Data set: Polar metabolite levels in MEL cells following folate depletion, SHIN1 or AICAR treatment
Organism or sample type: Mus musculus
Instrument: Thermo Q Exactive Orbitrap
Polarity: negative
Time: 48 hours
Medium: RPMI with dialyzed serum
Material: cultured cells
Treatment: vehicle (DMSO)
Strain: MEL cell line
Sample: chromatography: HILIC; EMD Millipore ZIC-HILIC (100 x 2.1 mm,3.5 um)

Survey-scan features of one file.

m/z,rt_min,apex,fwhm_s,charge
264.951,12.21,9.8e4,40,-
406.030,12.21,7.7e4,9,-
379.032,12.21,7.1e4,21,-
844.931,12.21,7.0e4,9,-
409.043,12.21,5.9e4,9,-
422.038,12.21,5.9e4,12,-
212.989,12.25,6.8e5,14,1
168.990,12.25,5.6e5,14,-
230.999,12.25,5.5e5,14,1
421.959,12.25,2.3e5,12,2
126.988,12.25,1.5e5,14,-
213.001,12.25,1.4e5,14,-
398.955,12.25,7.7e4,19,-
246.976,12.25,6.4e4,9,-
678.988,12.25,5.9e4,12,-
360.970,12.29,3.9e5,21,-
450.947,12.29,3.5e5,26,1
449.951,12.29,9.0e4,26,-
316.067,12.29,8.3e4,26,-
191.091,12.29,7.2e4,14,-
252.981,12.29,7.0e4,19,-
100.040,12.29,6.1e4,62,-
259.009,12.33,7.9e5,16,1
231.014,12.33,5.7e5,19,1
371.974,12.33,5.5e5,26,-
191.011,12.33,3.7e5,23,-
215.019,12.33,1.7e5,26,-
125.024,12.33,1.0e5,77,-
205.035,12.37,9.2e4,14,-
351.037,12.40,8.1e5,9,-
335.043,12.40,4.6e5,9,-
279.052,12.40,2.1e5,9,-
295.996,12.40,9.5e4,16,-
249.025,12.40,9.5e4,12,-
301.531,12.40,7.4e4,9,-
145.014,12.44,5.2e5,23,-
368.999,12.44,4.2e5,19,1
604.070,12.44,3.0e5,14,1
248.041,12.44,2.3e5,12,-
176.527,12.44,2.1e5,14,-
